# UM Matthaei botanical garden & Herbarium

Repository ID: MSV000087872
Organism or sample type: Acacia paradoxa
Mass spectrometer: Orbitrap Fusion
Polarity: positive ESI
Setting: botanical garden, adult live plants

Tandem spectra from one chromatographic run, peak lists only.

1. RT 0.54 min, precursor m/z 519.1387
299.0616 | 1000; 167.0555 | 415; 344.9763 | 206; 415.0362 | 184; 91.0579 | 169; 359.0277 | 142; 281.0510 | 112; 149.0448 | 93; 336.4090 | 89; 239.0950 | 87; 223.0635 | 62; 73.0475 | 50; 425.5219 | 35; 336.3689 | 30; 189.9303 | 29; 221.0839 | 25; 334.9609 | 24; 217.9843 | 23; 269.7857 | 21; 133.0051 | 21; 407.4629 | 20

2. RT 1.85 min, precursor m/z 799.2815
133.0609 | 1000; 746.1910 | 162; 163.0608 | 150; 336.3273 | 131; 139.8881 | 90; 531.7144 | 82; 618.5734 | 79; 446.7039 | 76; 82.9145 | 75; 125.0247 | 70; 250.2094 | 70; 87.0557 | 68; 275.0233 | 65; 107.1333 | 63

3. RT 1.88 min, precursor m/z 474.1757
329.1016 | 1000; 347.1116 | 472; 433.0823 | 326; 415.0713 | 312; 298.0531 | 257; 297.0490 | 230; 311.0922 | 200; 313.0380 | 162; 401.0562 | 133; 146.0807 | 119; 383.0454 | 110; 279.0385 | 103; 299.0240 | 78; 325.0381 | 76; 220.9929 | 71; 257.0135 | 60; 275.0245 | 55; 280.0423 | 50; 325.9973 | 37; 213.1375 | 35; 147.8792 | 33; 208.0582 | 33; 56.9415 | 28

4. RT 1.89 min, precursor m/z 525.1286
331.0501 | 1000; 313.0395 | 333; 299.0236 | 160; 433.0833 | 93; 223.0082 | 86; 196.9917 | 86; 336.3305 | 71; 349.0206 | 70; 211.0086 | 69; 229.0181 | 62; 336.2933 | 57; 187.0077 | 53; 172.9924 | 49; 241.0194 | 46; 525.1276 | 41; 331.0135 | 38; 82.9059 | 36; 295.0336 | 35; 331.0897 | 33; 336.3810 | 32; 239.0026 | 31; 281.0150 | 30; 150.8511 | 28; 163.8814 | 25; 154.9815 | 24; 50.9040 | 21; 53.0311 | 21

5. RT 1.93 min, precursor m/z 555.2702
315.1224 | 1000; 426.1904 | 791; 297.1109 | 171; 333.1324 | 164; 130.0865 | 27; 228.2556 | 24; 193.2234 | 21

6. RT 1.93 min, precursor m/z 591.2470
139.0389 | 1000; 287.0557 | 274; 283.0599 | 264; 421.0922 | 221; 426.1917 | 202; 299.0533 | 159; 301.0700 | 139; 333.0884 | 98; 163.0391 | 94; 271.0605 | 92; 259.0603 | 91; 439.1035 | 78; 151.0389 | 72; 336.2461 | 71; 315.1221 | 68; 123.0441 | 58; 303.0843 | 58; 336.2852 | 58; 269.0447 | 56; 247.0610 | 52; 245.0446 | 46; 425.3639 | 45; 311.0533 | 41; 444.2039 | 39; 223.2072 | 37; 581.2853 | 35; 365.9119 | 35; 474.6944 | 35

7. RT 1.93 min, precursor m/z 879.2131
139.0388 | 1000; 301.0713 | 550; 419.0762 | 532; 287.0541 | 398; 283.0599 | 331; 409.0919 | 290; 259.0595 | 272; 289.0698 | 255; 421.0908 | 246; 247.0596 | 218; 437.0839 | 211; 163.0390 | 189; 257.0442 | 168; 299.0545 | 160; 127.0389 | 152; 123.0442 | 151; 271.0603 | 147; 557.1064 | 142; 275.0550 | 140; 449.0865 | 130; 151.0392 | 117; 395.0756 | 114; 291.0847 | 109; 273.0744 | 108; 303.0859 | 104; 135.0436 | 97; 427.1012 | 96; 746.2929 | 91

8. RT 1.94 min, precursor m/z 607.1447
139.0389 | 1000; 299.0551 | 508; 287.0546 | 259; 421.0904 | 133; 317.0640 | 130; 303.0850 | 107; 437.0856 | 105; 179.0337 | 82; 123.0443 | 79; 301.0713 | 66; 151.0390 | 63; 257.0446 | 52; 231.0662 | 47; 283.0609 | 46; 451.1006 | 44; 311.0556 | 44; 463.1016 | 42; 316.0529 | 41; 455.0995 | 40; 315.0491 | 40; 275.0533 | 38; 163.0388 | 37; 245.0435 | 37; 213.0539 | 37; 259.0592 | 33; 271.0582 | 33; 329.0661 | 29; 555.4523 | 25

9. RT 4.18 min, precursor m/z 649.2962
303.1337 | 1000; 347.0944 | 289; 162.0549 | 72; 165.0905 | 68; 142.0861 | 44; 261.1234 | 42; 487.0821 | 38; 129.0545 | 26; 147.0799 | 22; 285.1245 | 22; 279.1334 | 22; 119.0854 | 20

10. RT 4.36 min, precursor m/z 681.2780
319.1287 | 1000; 301.1181 | 474; 337.1388 | 172; 313.1183 | 56; 204.0656 | 48; 345.1443 | 31; 140.0705 | 30; 259.1082 | 28; 206.0814 | 26; 335.1245 | 22; 663.2720 | 21

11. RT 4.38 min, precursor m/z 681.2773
319.1287 | 1000; 301.1180 | 452; 337.1390 | 180; 204.0663 | 50; 313.1181 | 42; 206.0808 | 40; 140.0706 | 37; 345.1439 | 32; 259.1077 | 29; 303.1333 | 23; 663.2623 | 20

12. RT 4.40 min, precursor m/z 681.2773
319.1287 | 1000; 301.1180 | 306; 337.1383 | 210; 303.1324 | 131; 329.1127 | 115; 285.1236 | 87; 571.2181 | 63; 319.0916 | 51; 313.1195 | 36; 631.2390 | 34; 519.1931 | 28; 259.1061 | 28; 153.1090 | 26; 304.9140 | 26; 481.8269 | 25; 598.4286 | 25

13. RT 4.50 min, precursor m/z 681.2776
319.1288 | 1000; 301.1180 | 456; 337.1403 | 178; 204.0654 | 36; 206.0807 | 35; 345.1441 | 31; 259.1081 | 28; 140.0708 | 24; 207.0649 | 23

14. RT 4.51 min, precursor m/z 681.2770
319.1286 | 1000; 301.1181 | 449; 337.1393 | 270; 206.0816 | 40; 259.1075 | 38; 204.0648 | 34; 335.1247 | 29; 207.0659 | 28; 140.0707 | 27; 345.1466 | 26; 422.3111 | 23; 527.1277 | 22; 633.5914 | 22; 459.1256 | 20

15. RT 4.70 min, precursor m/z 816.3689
300.1344 | 1000; 70.0658 | 789; 272.1390 | 690; 317.1613 | 227; 816.3619 | 140; 500.2144 | 127; 482.2035 | 123; 175.0868 | 117; 231.0770 | 112; 670.4550 | 79; 336.1964 | 79; 454.2122 | 78; 399.1654 | 72; 599.0633 | 67; 188.0711 | 66; 220.1070 | 65; 746.1091 | 64; 391.1730 | 59; 284.1384 | 58; 436.1981 | 57; 392.1850 | 56; 313.7157 | 56; 256.1437 | 54; 145.1459 | 49

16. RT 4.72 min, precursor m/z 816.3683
70.0658 | 1000; 300.1342 | 854; 272.1395 | 733; 317.1612 | 346; 284.1383 | 243; 816.3626 | 238; 125.0710 | 217; 256.1447 | 213; 482.2029 | 162; 175.0870 | 157; 500.2144 | 133; 231.0771 | 92; 399.1659 | 72; 221.0916 | 69; 454.2081 | 65; 436.2007 | 61; 301.1639 | 59; 437.1760 | 59; 250.1189 | 57; 268.1293 | 55; 340.2489 | 55; 103.0763 | 45

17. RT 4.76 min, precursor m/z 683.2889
683.2875 | 1000; 177.0545 | 129; 501.1929 | 103; 337.1253 | 81; 521.2322 | 76; 369.1489 | 74; 483.1799 | 66; 351.1405 | 64; 500.7946 | 57; 598.2277 | 54; 354.7352 | 49; 147.0438 | 49; 90.8997 | 47; 626.3612 | 47; 81.8789 | 38; 55.9186 | 36

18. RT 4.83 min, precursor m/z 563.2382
301.0957 | 1000; 319.1062 | 767; 563.2385 | 202; 245.0702 | 65; 342.1222 | 57; 263.0808 | 47

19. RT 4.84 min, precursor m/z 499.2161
499.2139 | 1000; 167.0704 | 271; 137.0600 | 121; 481.2097 | 88; 451.1791 | 80; 285.1117 | 79; 147.0438 | 70; 337.1621 | 69; 230.2010 | 52; 199.1696 | 52; 271.3236 | 51; 105.0781 | 49; 289.2156 | 47; 250.8076 | 46; 149.0961 | 43; 97.0287 | 39

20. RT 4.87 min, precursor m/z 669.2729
669.2702 | 1000; 487.1781 | 131; 469.1672 | 125; 521.2358 | 120; 205.0847 | 81; 383.8228 | 79; 579.7348 | 68; 152.0349 | 67; 85.0285 | 67; 258.7686 | 59; 126.0463 | 57; 338.6909 | 56; 238.1473 | 55; 218.8937 | 50; 117.8973 | 49

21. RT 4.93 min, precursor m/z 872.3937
142.0863 | 1000; 328.1655 | 266; 356.1603 | 245; 373.1872 | 76; 482.2023 | 52; 872.3971 | 30; 399.1657 | 28; 500.2146 | 28; 436.1971 | 26

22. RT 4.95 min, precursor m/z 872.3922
142.0862 | 1000; 328.1653 | 275; 356.1601 | 259; 373.1869 | 78; 482.2014 | 43; 872.3940 | 39; 500.2147 | 35; 436.1973 | 25; 399.1653 | 25

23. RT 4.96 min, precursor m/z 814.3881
84.0813 | 1000; 298.1548 | 593; 270.1599 | 585; 814.3877 | 148; 315.1827 | 90; 482.2045 | 72; 454.2070 | 37; 436.1973 | 36; 500.2185 | 36; 298.1208 | 30; 747.4628 | 28; 593.4764 | 27; 399.1685 | 24; 353.1615 | 23; 623.6660 | 21; 205.0969 | 21

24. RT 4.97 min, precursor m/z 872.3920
142.0863 | 1000; 328.1637 | 270; 356.1599 | 267; 373.1881 | 91; 482.2087 | 71; 872.4023 | 65; 637.9291 | 62; 661.8526 | 56; 99.1064 | 52; 672.0343 | 52; 420.0520 | 50; 762.7615 | 49; 399.1677 | 47; 147.0314 | 44; 191.9283 | 44

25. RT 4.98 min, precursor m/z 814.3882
84.0814 | 1000; 298.1549 | 677; 270.1598 | 647; 500.2215 | 57; 567.3384 | 48; 83.0960 | 43; 182.1446 | 41

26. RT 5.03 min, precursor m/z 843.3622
843.3632 | 1000; 513.1907 | 123; 681.3123 | 107; 351.1413 | 92; 497.2002 | 86; 353.1592 | 66; 754.8330 | 64; 796.3232 | 60; 395.2910 | 51; 311.3875 | 47; 176.0322 | 47; 87.9556 | 45

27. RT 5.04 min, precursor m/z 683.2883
683.2878 | 1000; 483.1852 | 198; 501.1963 | 123; 499.1794 | 87; 353.1570 | 50; 337.1248 | 48; 621.2825 | 48; 351.1409 | 47; 335.1446 | 45; 535.2509 | 40; 205.0839 | 35; 355.1370 | 30; 369.1553 | 28; 163.0744 | 27; 173.1933 | 26; 110.0207 | 22; 80.0912 | 22

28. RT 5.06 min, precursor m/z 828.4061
98.0968 | 1000; 284.1758 | 511; 312.1704 | 359; 482.2024 | 60; 329.1979 | 46; 436.1971 | 45; 454.2056 | 34; 436.2612 | 27; 494.8379 | 27; 382.8159 | 27; 369.4228 | 26

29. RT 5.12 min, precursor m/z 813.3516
813.3506 | 1000; 651.3038 | 120; 499.1797 | 117; 665.3131 | 95; 70.0659 | 91; 351.1441 | 67; 747.5436 | 66; 204.0851 | 55; 214.0009 | 53; 364.8325 | 52; 192.9689 | 49; 111.9282 | 45

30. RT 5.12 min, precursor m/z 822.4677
204.0866 | 1000; 126.0550 | 284; 336.1284 | 270; 222.0971 | 136; 295.1530 | 131; 168.0656 | 107; 186.0765 | 103; 313.1634 | 97; 138.0552 | 82; 459.2242 | 69; 121.1012 | 64; 191.1794 | 50; 149.0959 | 50; 311.1482 | 48; 277.1437 | 43; 111.0444 | 40; 93.0702 | 31; 129.0546 | 28; 167.1059 | 27; 205.1951 | 27; 747.0928 | 26; 84.0450 | 24; 259.1325 | 23; 469.3285 | 23; 107.0854 | 22; 165.0912 | 21; 73.0292 | 20
